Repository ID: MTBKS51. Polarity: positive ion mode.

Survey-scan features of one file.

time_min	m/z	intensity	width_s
16.51	658.495	1.5e2	22
16.52	101.069	4.4e2	121
16.52	526.411	1.7e2	8
16.52	484.372	2.5e2	80
16.55	656.513	4.7e2	7
16.56	622.600	1.5e2	22
16.57	612.488	4.1e2	7
16.57	634.596	1.5e2	14
16.58	610.163	1.4e3	9
16.58	614.491	2.5e2	19
16.58	624.179	2.2e2	8
16.58	496.465	1.6e2	6
16.58	667.174	1.6e2	4
16.58	582.578	1.6e2	4
16.60	568.462	3.5e2	8
16.60	570.451	2.2e2	25
16.60	613.494	2.0e2	6
16.60	526.419	1.7e2	9
16.62	485.370	2.1e2	10
16.62	494.445	1.8e2	26
16.62	600.493	1.7e2	3
16.63	524.461	3.9e2	5
16.63	480.424	2.3e2	14
16.63	529.405	2.1e2	21
16.63	656.532	1.8e2	8
16.65	496.456	1.6e2	6
16.66	803.517	2.6e2	4
16.67	391.269	1.8e3	3
16.67	392.278	6.1e2	5
16.67	413.256	4.7e2	5
16.67	149.022	4.5e2	5
16.67	279.154	2.5e2	5
16.67	167.032	1.6e2	4
16.68	371.299	2.2e2	8
16.69	393.291	2.7e2	6
16.69	508.465	1.8e2	11
16.69	607.561	1.5e2	8
16.70	618.569	1.9e2	13
16.70	468.402	1.8e2	5
16.71	582.569	1.9e2	15
16.72	594.571	2.4e2	83
16.72	445.312	1.5e2	62
16.74	496.465	1.5e2	5
16.75	548.500	1.9e2	6
16.77	579.532	1.7e2	7
16.78	656.542	1.7e2	13
16.78	454.367	1.6e2	6
16.78	563.504	1.5e2	15
16.79	529.409	1.6e2	18
16.79	524.484	2.5e2	5
16.79	594.573	2.3e2	10
16.79	496.457	1.8e2	4
16.81	528.401	2.4e2	55
16.82	572.453	2.3e2	12
16.82	634.599	1.9e2	19
16.82	573.453	1.6e2	14
16.82	628.529	1.5e2	4
16.83	658.497	2.0e2	6
16.83	565.524	1.5e2	7
16.85	562.511	2.2e2	11
16.85	526.416	1.7e2	13
16.86	536.148	1.0e3	6
16.88	482.419	2.3e2	33
16.90	556.438	1.5e2	7
16.90	588.527	1.6e2	10
16.92	440.350	2.5e2	40
16.92	614.490	2.3e2	2
16.93	454.371	1.6e2	3
16.95	769.459	1.2e3	6
16.95	698.424	5.6e2	5
16.95	1515.926	4.2e2	4
16.95	808.521	3.8e2	4
16.95	720.393	3.7e2	5
16.95	658.398	3.6e2	4
16.95	785.432	3.4e2	5
16.95	747.481	3.2e2	3
16.95	760.419	3.1e2	5
16.95	815.501	2.7e2	4
16.95	772.462	1.8e2	5
16.95	832.554	1.8e2	3
16.95	748.473	1.7e2	4
16.95	335.265	1.7e2	7
16.95	546.478	1.6e2	20
16.95	568.450	1.6e2	7
16.95	542.415	1.6e2	5
16.95	782.472	1.5e2	4
16.95	764.499	7.6e3	4
16.95	585.432	1.9e3	4
16.95	778.517	1.5e3	4
16.95	738.450	9.3e2	5
16.95	1510.969	9.3e2	3
16.95	834.541	8.6e2	4
16.95	790.508	4.7e2	4
16.95	792.530	4.0e2	4
16.95	848.550	3.9e2	4
16.95	831.538	3.2e2	3
16.95	847.536	2.7e2	4
16.95	752.468	2.1e2	3
16.95	800.453	2.1e2	5
16.95	817.524	1.9e2	3
16.95	712.436	1.7e2	5
16.95	789.452	1.7e2	4
16.95	567.428	1.7e2	5
16.95	826.512	1.6e2	4
16.97	743.409	2.9e2	6
16.97	703.388	2.2e2	5
16.97	636.617	1.5e2	7
16.97	732.436	1.5e2	4
16.97	663.365	1.5e2	4
16.97	567.436	1.5e2	4
16.98	1084.797	5.8e2	3
16.98	618.572	2.2e2	13
16.98	563.479	2.1e2	5
16.98	565.511	1.6e2	7
16.99	702.190	1.7e2	4
16.99	952.562	1.5e2	4
17.01	338.776	8.1e2	4
17.01	340.350	2.8e2	6
17.01	338.307	2.6e3	3
17.01	675.651	2.1e3	4
17.01	339.331	1.8e3	5
17.01	338.865	7.0e2	4
17.01	338.618	2.6e2	3
17.02	228.191	3.6e2	5
17.02	321.308	2.7e2	5
17.02	561.471	1.5e2	3
17.03	312.321	1.6e2	5
17.04	954.575	8.2e2	7
17.04	959.533	4.4e2	8
17.04	454.389	2.9e2	5
17.04	512.399	1.5e2	24
17.05	614.492	3.1e2	13
17.05	594.570	3.0e2	56
17.05	596.586	1.9e2	20
17.05	642.544	1.6e2	5
17.05	624.612	1.6e2	6
17.06	592.557	3.1e2	111
17.06	586.477	1.9e2	7
17.06	658.490	1.8e2	8
17.06	510.482	1.8e2	39
17.06	571.453	1.8e2	39
17.06	636.606	1.7e2	5
17.06	482.416	2.7e2	15
17.06	928.525	1.9e2	8
17.06	573.455	1.9e2	8
17.06	391.280	1.8e2	21
17.06	607.574	1.7e2	15
17.06	758.194	1.6e2	12
17.07	616.553	1.9e2	45
17.08	468.400	2.1e2	4
17.08	568.556	2.1e2	64
17.08	588.527	2.0e2	4
17.08	646.601	2.0e2	10
17.08	591.535	1.8e2	22
17.08	480.430	1.7e2	17
17.08	438.375	1.7e2	4
17.09	554.543	1.8e2	10
17.09	650.624	1.8e2	30
17.09	605.541	1.7e2	6
17.10	570.451	2.4e2	51
17.10	574.508	2.4e2	58
17.10	551.515	1.5e2	5
17.10	595.572	1.5e2	4
17.11	484.372	2.9e2	63
17.11	620.584	2.8e2	47
17.11	572.454	2.6e2	8
17.12	564.526	3.1e2	70
17.12	454.381	2.3e2	5
17.12	492.429	1.8e2	4
17.12	523.477	1.5e2	23
17.12	512.400	1.5e2	7
17.12	582.570	2.2e2	47
17.12	579.534	1.9e2	4
17.12	593.554	1.7e2	40
17.12	642.553	1.6e2	6
17.13	440.352	3.0e2	46
17.13	563.512	1.6e2	3
17.14	656.551	1.9e2	17
17.15	528.403	2.9e2	42
17.15	536.497	2.7e2	64
17.15	548.495	2.5e2	58
17.15	438.380	1.7e2	5
17.15	577.517	1.6e2	6
17.15	684.581	1.5e2	17
17.16	596.585	2.1e2	22
17.16	506.449	2.1e2	48
17.16	542.425	1.8e2	31
17.16	573.462	1.7e2	3
17.16	529.410	1.7e2	12
17.16	498.387	1.6e2	28
17.16	466.412	1.5e2	6
17.17	538.510	2.7e2	67
17.17	563.505	1.6e2	4
17.17	606.570	2.9e2	56
17.17	524.493	2.7e2	47
17.17	600.502	2.1e2	4
17.17	560.495	2.0e2	29
17.17	445.310	1.7e2	22
17.17	531.425	1.5e2	17
17.18	549.489	1.7e2	30
17.18	537.491	1.7e2	11
17.18	438.377	1.7e2	21
17.18	619.568	1.5e2	37
17.20	580.556	3.0e2	44
17.20	604.554	2.7e2	90
17.21	764.508	6.0e2	6
17.21	763.491	5.3e2	6
17.21	750.495	3.1e2	6
17.21	694.480	2.1e2	7
17.21	708.489	2.0e2	8
17.21	615.499	1.9e2	31
17.22	765.522	2.6e2	7
17.22	632.585	2.3e2	21
17.22	529.413	1.8e2	5
17.23	663.435	3.2e2	7
17.23	572.449	2.7e2	6
17.23	618.567	2.5e2	54
17.23	620.588	2.4e2	8
17.23	646.596	2.0e2	12
17.23	518.448	1.7e2	58
17.23	602.538	2.2e2	59
17.23	478.419	1.5e2	53
17.24	656.555	1.9e2	24
17.24	610.599	1.8e2	13
17.25	510.480	2.2e2	22
17.25	588.524	2.2e2	38
17.25	554.539	1.8e2	18
17.25	660.613	1.7e2	18
17.25	644.582	1.5e2	9
17.25	507.448	1.5e2	24
17.26	636.612	2.1e2	10
17.27	494.449	1.9e2	45
17.27	662.624	1.8e2	51
17.27	584.487	1.5e2	3
17.28	622.597	2.4e2	43
17.28	480.436	1.6e2	4
17.28	546.479	1.9e2	25
17.28	526.421	1.8e2	4
17.28	624.600	1.8e2	4
17.28	551.503	1.8e2	4
17.29	482.418	2.5e2	5
17.29	496.465	1.9e2	10
17.29	419.313	1.9e2	24
17.29	586.490	1.8e2	8
17.30	577.521	1.7e2	28
17.31	684.180	6.4e2	9
17.31	512.500	1.6e2	15
17.32	698.197	1.9e2	8
17.32	605.547	1.6e2	11
17.32	452.395	1.5e2	33
17.33	512.400	1.5e2	34
17.34	622.602	2.4e2	17
17.34	612.517	1.5e2	4
17.34	592.561	2.7e2	6
17.34	632.582	2.3e2	28
17.34	529.409	1.5e2	2
17.35	572.454	2.7e2	9
17.35	526.412	1.7e2	8
17.35	480.430	1.6e2	5
17.35	644.584	1.6e2	8
17.36	620.584	2.6e2	31
17.36	700.575	1.9e2	8
17.36	532.463	1.7e2	46
17.36	567.546	1.6e2	44
17.36	591.529	1.6e2	4
17.37	634.597	2.3e2	49
17.37	610.592	2.0e2	6
17.37	676.636	1.5e2	11
17.38	590.541	2.8e2	143
17.38	860.630	1.6e2	6
17.39	600.495	2.0e2	14
17.39	860.643	1.6e2	5
17.39	561.486	1.6e2	2
17.40	771.474	2.6e2	3
17.40	616.553	2.0e2	26
17.40	587.475	1.9e2	5
17.40	636.606	1.9e2	4
17.40	454.362	1.7e2	4
17.40	650.629	1.7e2	14
17.41	816.610	2.1e2	6
17.41	767.521	2.0e2	4
17.42	563.502	1.6e2	5
17.43	642.557	1.6e2	3
17.44	772.585	3.0e2	3
17.45	728.568	3.3e2	5
17.45	468.406	2.2e2	9
17.46	792.534	2.5e3	3
17.46	797.490	1.1e3	4
17.46	806.550	5.5e2	3
17.46	613.467	5.3e2	3
17.46	766.486	4.5e2	3
17.46	726.453	2.4e2	3
17.46	862.577	2.4e2	3
17.46	788.454	2.0e2	3
17.46	731.418	1.9e2	3
17.46	836.548	1.6e2	4
17.46	753.381	1.6e2	2
17.46	624.617	1.5e2	12
17.47	684.548	3.4e2	4
17.47	748.422	2.2e2	4
17.47	574.506	2.0e2	13
17.47	530.441	1.5e2	25
17.48	572.459	2.5e2	9
17.48	529.409	1.7e2	12
17.49	608.582	2.7e2	64
17.49	496.461	1.8e2	12
17.49	532.467	1.5e2	10
17.49	504.434	1.5e2	14
17.50	640.527	3.2e2	6
17.50	396.327	1.9e2	71
17.50	579.539	1.8e2	37
17.50	621.580	1.7e2	16
17.50	554.543	1.7e2	26
17.50	630.567	1.8e2	19
17.50	526.415	1.7e2	15
17.50	454.366	1.6e2	10
17.50	581.554	1.5e2	12
17.51	596.496	2.7e2	6
17.51	650.621	1.7e2	8
17.51	624.609	1.7e2	12
17.51	601.477	1.6e2	5
17.52	482.426	2.3e2	3
17.52	570.456	2.2e2	4
17.52	591.532	1.5e2	8
17.53	684.569	2.0e2	5
17.53	610.600	1.9e2	10
17.53	660.609	1.7e2	18
17.53	644.579	1.7e2	20
17.53	558.474	1.6e2	50
17.53	535.477	1.6e2	43
17.54	552.505	4.1e2	4
17.54	566.532	3.3e2	9
17.54	542.429	1.7e2	7
17.54	699.575	1.6e2	25
17.55	508.464	2.6e2	59
17.55	614.495	2.6e2	4
17.55	576.525	2.5e2	17
17.55	648.612	1.9e2	42
17.55	607.568	1.8e2	14
17.55	628.537	1.7e2	9
17.55	642.549	1.7e2	11
17.55	513.401	1.7e2	8
17.55	518.448	1.6e2	12
17.56	573.461	1.7e2	11
17.56	478.424	1.6e2	9
17.56	464.404	1.5e2	42
17.56	586.483	2.1e2	4
17.56	478.419	1.6e2	6
17.56	469.399	1.6e2	5
17.57	509.456	1.7e2	3
17.57	526.423	1.5e2	4
17.58	563.508	1.6e2	25
17.59	102.127	2.3e2	78
17.59	614.504	2.2e2	5
17.60	596.586	1.9e2	18
17.61	445.309	2.3e2	22
17.61	357.254	2.1e2	45
17.62	776.205	1.7e2	4
17.63	401.277	2.5e2	47
17.64	608.577	2.4e2	3
17.64	540.526	1.9e2	53
17.64	607.561	1.6e2	5
17.66	664.639	1.5e2	16
17.67	452.399	1.8e2	19
17.67	670.573	1.5e2	38
17.67	495.447	1.5e2	11
17.67	542.426	1.6e2	4
17.67	605.554	1.5e2	12
17.67	487.369	1.5e2	8
17.68	622.599	2.2e2	11
17.68	640.550	1.6e2	5
17.69	454.368	2.2e2	6
17.69	591.536	1.7e2	13
17.70	562.510	2.6e2	44
17.70	608.584	2.5e2	8
17.70	534.482	2.3e2	9
17.70	684.576	1.6e2	8
17.70	575.499	1.5e2	9
17.71	466.417	1.6e2	43
17.71	478.420	1.6e2	8
17.71	495.438	1.5e2	6
17.71	571.459	1.5e2	6
17.72	610.596	1.8e2	11
17.72	699.565	1.6e2	4
17.72	561.490	1.6e2	16
17.72	566.541	2.7e2	14
17.72	522.477	2.3e2	4
17.72	529.417	2.0e2	17
17.72	492.436	1.8e2	47
17.72	662.624	1.6e2	19
17.72	509.463	1.6e2	13
17.72	526.518	1.6e2	4
17.73	572.460	2.6e2	11
17.73	524.495	2.5e2	11
17.73	570.459	2.1e2	10
17.73	616.551	1.9e2	15
17.73	537.492	1.8e2	21
17.73	605.545	1.6e2	3
17.73	549.493	1.6e2	22
17.73	523.479	1.6e2	36
